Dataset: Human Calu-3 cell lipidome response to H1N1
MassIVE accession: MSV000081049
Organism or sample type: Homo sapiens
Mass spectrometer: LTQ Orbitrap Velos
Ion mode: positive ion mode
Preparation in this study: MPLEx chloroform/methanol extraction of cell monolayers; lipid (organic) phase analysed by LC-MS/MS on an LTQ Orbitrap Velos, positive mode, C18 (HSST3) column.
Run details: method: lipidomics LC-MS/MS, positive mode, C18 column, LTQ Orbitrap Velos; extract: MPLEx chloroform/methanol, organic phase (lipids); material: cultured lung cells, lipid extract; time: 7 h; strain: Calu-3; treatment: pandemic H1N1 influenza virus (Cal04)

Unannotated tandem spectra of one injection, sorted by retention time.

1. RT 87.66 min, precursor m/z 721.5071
Ion m/z,abundance
184.051,94
239.255,6
469.232,8
489.266,8
505.399,7
524.883,9
533.571,6
537.528,7
539.526,10
548.493,7
575.572,15
594.280,11
595.375,16
597.709,11
603.864,7
636.142,8
645.562,8
647.391,7
660.552,12
661.478,28
663.208,17
672.253,7
679.990,16
686.088,11
692.913,9
693.794,8
703.233,100
704.442,16

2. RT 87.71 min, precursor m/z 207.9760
Ion m/z,abundance
108.012,20
149.003,14
165.046,68
166.007,63
189.138,22
190.022,90
191.066,98
199.138,100

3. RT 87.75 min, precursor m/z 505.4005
Ion m/z,abundance
347.175,4
374.742,3
388.045,3
403.167,3
417.251,7
420.212,5
421.321,2
427.330,2
429.333,2
443.146,4
445.176,21
446.134,3
447.039,9
448.018,4
459.370,2
460.265,2
461.419,5
462.327,5
463.201,6
469.406,6
470.313,3
473.342,2
487.373,61
488.254,19
489.128,3
496.826,24
499.355,3
505.398,100

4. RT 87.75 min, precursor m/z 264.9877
Ion m/z,abundance
221.992,8
222.976,100
223.978,46
224.979,12
247.972,4
264.987,83

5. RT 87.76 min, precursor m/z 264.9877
Ion m/z,abundance
81.079,7
109.080,3
121.043,6
137.015,5
150.089,8
153.189,8
164.139,5
168.177,6
169.128,6
171.051,3
177.119,9
179.007,7
181.110,7
186.122,4
187.110,5
190.119,4
204.167,7
205.147,6
207.124,10
209.029,14
218.249,8
219.201,15
223.036,11
237.145,13
238.161,4
246.237,41
247.231,100
248.121,15

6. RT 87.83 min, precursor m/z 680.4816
Ion m/z,abundance
301.314,7
424.346,8
429.203,8
459.218,8
506.265,10
520.139,11
547.747,10
579.640,9
582.313,10
595.104,11
597.959,12
599.877,7
603.482,21
608.392,8
615.873,12
620.253,50
621.397,11
622.596,9
624.580,42
632.943,9
635.521,10
637.227,10
652.232,15
654.157,8
661.883,14
662.626,100
663.554,35
671.699,8

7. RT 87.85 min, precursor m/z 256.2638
Ion m/z,abundance
111.022,2
137.176,2
156.188,6
173.804,2
177.110,2
181.191,2
182.058,9
185.117,5
193.116,8
196.230,9
196.983,3
198.177,19
210.179,21
210.941,6
213.074,12
214.140,12
222.148,4
228.098,2
238.122,65
239.176,22
241.100,2
256.263,100

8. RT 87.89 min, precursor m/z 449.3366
Ion m/z,abundance
95.905,26
112.040,29
199.155,27
207.965,56
222.212,26
223.992,36
224.977,82
265.990,30
266.007,57
266.986,100
304.945,51
351.832,29
359.810,29
372.652,30
374.051,33
432.128,33
442.290,29

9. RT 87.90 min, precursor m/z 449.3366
Ion m/z,abundance
141.112,11
213.143,4
227.268,5
267.025,5
289.359,7
290.950,29
308.259,5
309.224,13
318.059,4
323.201,8
349.292,4
363.389,7
364.257,9
365.129,5
369.313,6
387.370,4
389.158,47
390.182,23
391.114,25
403.284,4
404.722,10
407.207,15
413.454,10
421.220,7
431.311,100
432.212,43
433.102,13
440.095,8

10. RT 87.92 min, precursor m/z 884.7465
Ion m/z,abundance
184.047,100
185.072,3
185.984,4
508.366,6
525.191,4
616.558,4
628.527,4
630.263,6
656.426,3
753.598,4
769.037,3
772.303,4
799.524,10
824.432,12
825.591,10
826.704,12
838.589,4
841.100,4
848.614,7
866.569,29
867.547,25
868.601,4
875.609,8

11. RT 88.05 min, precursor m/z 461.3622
Ion m/z,abundance
109.101,9
149.023,59
162.009,7
207.969,9
222.976,100
223.978,42
224.977,19
401.227,5
457.176,12
459.185,17

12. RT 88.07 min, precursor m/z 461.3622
Ion m/z,abundance
99.124,11
141.082,12
155.161,15
213.136,11
289.133,36
303.100,36
307.184,16
321.248,10
345.412,8
359.051,6
361.444,10
377.414,13
387.173,9
391.126,6
401.008,54
402.010,31
403.157,37
404.222,11
405.288,23
417.279,17
419.344,8
420.366,12
425.231,7
433.388,7
443.425,100
444.348,40
445.374,16
459.287,12

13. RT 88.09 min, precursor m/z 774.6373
Ion m/z,abundance
183.996,100
510.576,3
680.302,4
714.437,5
717.604,4
731.672,15
732.825,3
751.799,9
756.664,13
757.685,10
760.503,4

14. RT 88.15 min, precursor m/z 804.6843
Ion m/z,abundance
183.994,100
566.669,3
591.381,11
621.804,4
742.898,4
744.621,4
745.608,8
786.628,11
787.538,17

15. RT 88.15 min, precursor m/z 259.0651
Ion m/z,abundance
98.045,1
105.899,1
114.913,6
116.968,1
117.013,1
117.029,1
121.028,2
141.836,1
156.960,7
159.077,1
161.094,1
175.111,2
210.827,1
217.017,11
217.119,1
230.248,2
242.883,1
252.817,1
259.065,100

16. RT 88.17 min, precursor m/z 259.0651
Ion m/z,abundance
109.099,5
118.135,8
121.162,7
151.177,6
153.155,5
156.009,14
157.074,29
159.130,16
169.091,9
174.090,13
175.193,13
177.165,11
181.168,6
184.140,8
185.160,10
186.055,6
199.158,48
200.103,11
201.124,19
217.062,100
223.990,7
229.030,4
230.117,28
231.274,17
240.271,43
241.135,54
242.158,65
243.296,9

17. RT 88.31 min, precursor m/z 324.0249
Ion m/z,abundance
264.010,100
264.955,39
268.211,3
281.128,3
306.165,19
307.085,5

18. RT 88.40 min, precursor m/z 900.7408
Ion m/z,abundance
184.020,44
492.658,16
506.279,7
514.583,6
520.465,6
599.605,11
601.647,36
603.702,11
619.483,8
621.500,27
623.607,7
629.620,6
636.478,8
644.470,7
790.595,6
813.185,13
815.459,16
816.570,10
839.780,5
841.585,100
857.339,6
864.959,5
865.848,10
868.771,6
870.782,11
880.785,10
882.604,58
883.705,35

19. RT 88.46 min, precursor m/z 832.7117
Ion m/z,abundance
183.965,100
185.015,8
576.251,3
594.575,3
747.902,3
772.918,4
773.572,5
774.390,6
787.429,8
814.468,12
815.601,8

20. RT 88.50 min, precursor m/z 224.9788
Ion m/z,abundance
123.086,97
124.145,28
137.177,26
164.959,67
166.938,22
179.037,24
183.118,32
207.230,100
208.044,24

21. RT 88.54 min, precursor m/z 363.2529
Ion m/z,abundance
149.056,21
163.053,4
177.045,5
193.117,5
195.053,9
205.138,4
209.093,4
219.057,4
235.111,3
247.101,100
265.155,22
271.226,4
275.140,7
278.086,7
302.977,79
304.066,11
305.120,10
307.169,18
317.363,5
319.231,4
321.215,12
327.161,9
333.138,4
345.192,73
346.253,21

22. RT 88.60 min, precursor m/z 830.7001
Ion m/z,abundance
183.986,100
770.651,5
821.271,3

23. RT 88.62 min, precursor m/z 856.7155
Ion m/z,abundance
183.976,100
769.518,3
796.708,6
797.653,13
798.621,4
838.714,8
839.544,4

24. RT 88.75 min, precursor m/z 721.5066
Ion m/z,abundance
183.994,100
185.079,10
394.339,6
397.229,13
464.267,8
496.298,5
533.399,6
537.485,7
579.402,11
594.409,9
595.474,12
605.394,7
636.071,6
661.398,55
663.113,11
664.425,6
675.517,9
677.416,16
680.621,5
683.359,7
685.385,10
686.266,10
698.299,7
699.087,5
703.311,79
704.323,13
705.360,5
712.487,7

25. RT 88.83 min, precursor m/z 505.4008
Ion m/z,abundance
221.105,5
235.243,4
265.151,3
295.306,4
349.037,4
351.287,4
389.328,7
411.298,7
417.402,7
420.131,5
421.215,4
423.199,5
443.306,5
445.121,31
446.184,7
447.274,17
448.192,5
459.690,5
461.452,7
462.221,6
463.400,6
469.451,5
473.282,4
477.985,6
487.443,100
488.401,21
496.403,9
497.027,24

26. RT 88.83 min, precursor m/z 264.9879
Ion m/z,abundance
221.992,7
222.976,100
223.978,43
224.979,12
247.972,4
264.987,81

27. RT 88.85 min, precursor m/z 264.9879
Ion m/z,abundance
111.107,4
123.044,5
137.120,4
139.033,3
149.141,6
159.083,4
181.037,4
204.182,7
205.130,14
206.051,4
207.073,13
209.020,8
219.125,6
220.178,4
222.193,4
223.140,11
229.289,9
236.217,6
237.225,5
246.155,13
247.133,100
248.126,13

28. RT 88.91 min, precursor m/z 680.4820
Ion m/z,abundance
310.163,6
335.140,7
344.203,6
396.932,5
468.206,7
494.336,8
546.285,6
557.545,6
584.335,9
594.276,5
595.002,8
595.997,13
597.885,13
603.385,6
608.587,6
620.372,21
622.160,18
623.342,11
624.414,41
635.616,7
636.554,10
637.233,11
638.345,8
644.195,10
661.764,10
662.512,100
663.551,41
664.793,11

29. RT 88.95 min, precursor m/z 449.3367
Ion m/z,abundance
103.955,26
111.961,22
127.101,27
168.917,26
175.939,24
222.984,30
224.978,100
239.908,28
266.004,64
266.985,76
267.007,55
290.802,27
305.031,30
405.810,28
411.135,26

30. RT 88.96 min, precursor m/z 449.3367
Ion m/z,abundance
123.086,5
142.157,7
179.115,7
253.275,5
290.193,14
291.277,11
308.178,5
309.302,8
333.287,7
343.148,5
351.311,5
353.264,7
363.735,5
367.155,8
389.127,59
390.184,19
391.082,38
392.252,10
404.404,5
405.289,5
406.164,9
407.011,8
413.281,9
421.138,5
431.370,100
432.138,26
433.073,5
440.518,5

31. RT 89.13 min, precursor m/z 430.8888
Ion m/z,abundance
208.892,9
210.943,5
318.909,49
320.884,100
413.271,5

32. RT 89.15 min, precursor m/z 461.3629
Ion m/z,abundance
141.061,17
155.129,15
289.226,37
295.076,8
303.150,37
307.234,11
321.177,14
327.284,6
347.709,8
376.176,11
379.126,7
385.146,10
387.194,6
399.347,7
401.240,51
402.093,19
403.221,47
405.324,14
417.045,7
418.302,11
419.175,7
420.248,16
425.368,28
443.216,100
444.207,53
445.652,7
452.299,61
459.217,8

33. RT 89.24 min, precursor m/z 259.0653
Ion m/z,abundance
109.093,5
121.106,6
129.172,10
139.125,5
157.060,23
161.047,8
171.931,8
175.089,5
177.072,9
185.215,5
189.043,6
198.074,5
199.178,34
200.089,6
201.091,16
202.103,7
203.107,20
204.930,6
213.182,17
214.191,6
216.056,16
216.942,48
229.168,12
230.257,4
231.184,26
240.161,30
241.200,100
242.167,17

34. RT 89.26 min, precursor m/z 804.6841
Ion m/z,abundance
184.096,100
520.345,4
742.562,3
744.374,4
745.630,4
768.548,5
786.501,16
787.596,11
795.462,3
796.318,4

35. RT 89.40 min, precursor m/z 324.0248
Ion m/z,abundance
236.136,4
240.068,4
263.124,5
264.089,100
265.040,50
266.176,4
268.228,4
269.183,3
281.163,3
282.220,6
305.285,26
306.153,25

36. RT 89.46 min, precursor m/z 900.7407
Ion m/z,abundance
184.027,43
518.440,5
520.517,11
573.228,5
587.543,5
599.643,10
601.530,22
603.660,14
621.399,18
627.506,5
663.886,5
714.596,5
757.067,6
782.807,5
815.796,7
820.415,5
823.514,5
828.513,5
830.775,5
837.724,7
840.715,13
841.614,100
843.120,10
865.886,8
870.865,8
882.231,21
883.321,60
884.024,25

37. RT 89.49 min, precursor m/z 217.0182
Ion m/z,abundance
54.083,6
111.068,7
127.836,3
133.086,5
134.943,10
143.049,6
144.995,13
147.014,7
150.994,13
153.054,5
155.140,86
158.008,32
171.096,13
173.075,36
181.007,15
181.881,20
189.232,12
199.164,100
200.177,13

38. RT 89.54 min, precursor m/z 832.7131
Ion m/z,abundance
184.012,100
185.086,9
355.026,8
561.744,4
594.621,5
649.720,5
750.992,3
772.772,15
779.494,3
789.398,6
796.928,3
814.603,17
815.545,8
823.268,4

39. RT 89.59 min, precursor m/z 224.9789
Ion m/z,abundance
105.075,7
161.201,22
163.187,22
165.041,11
176.185,14
183.160,60
189.142,97
193.173,20
207.110,100

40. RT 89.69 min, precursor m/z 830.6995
Ion m/z,abundance
183.994,100
574.651,5
689.613,3
770.687,3
812.732,11

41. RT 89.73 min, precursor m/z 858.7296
Ion m/z,abundance
184.012,100
185.073,3
579.649,3
601.626,4
602.638,5
798.651,6
800.868,4
840.666,10
841.627,10

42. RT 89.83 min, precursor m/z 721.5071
Ion m/z,abundance
183.987,100
184.991,11
397.457,7
485.075,5
533.451,10
581.332,4
594.401,11
595.446,7
601.443,5
623.516,11
636.480,5
641.396,5
661.171,26
662.791,6
663.550,14
664.348,5
675.248,6
676.867,5
678.408,6
679.379,9
685.322,5
686.388,5
687.040,5
692.058,12
703.397,51
704.455,18
712.273,5
712.956,5

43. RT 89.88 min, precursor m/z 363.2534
Ion m/z,abundance
99.109,18
149.065,16
182.035,3
195.120,7
221.191,5
247.054,100
251.151,3
257.203,5
261.134,4
265.029,17
275.229,4
278.042,3
301.318,7
302.997,85
304.096,11
305.127,9
307.054,13
317.212,9
319.141,7
320.057,3
321.087,11
322.267,5
327.146,6
331.065,3
342.106,3
345.158,65
346.245,20
354.426,5

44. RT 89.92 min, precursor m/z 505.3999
Ion m/z,abundance
283.228,6
347.106,4
367.431,5
369.404,4
373.037,7
375.334,4
386.315,4
387.382,6
403.478,7
411.219,5
420.187,13
421.030,5
422.942,5
429.406,4
445.305,28
446.244,14
447.288,18
448.395,4
459.350,5
463.254,10
464.307,5
469.290,16
470.209,4
473.379,4
477.369,10
487.379,100
488.456,47
496.831,40

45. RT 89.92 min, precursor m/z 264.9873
Ion m/z,abundance
221.992,8
222.976,100
223.978,59
224.978,20
247.972,4
264.987,79

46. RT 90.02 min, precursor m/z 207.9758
Ion m/z,abundance
107.095,50
112.076,26
123.107,27
128.109,53
144.021,42
147.148,19
162.197,39
163.037,27
164.153,40
167.031,66
176.154,42
190.159,100
191.202,93
192.965,22
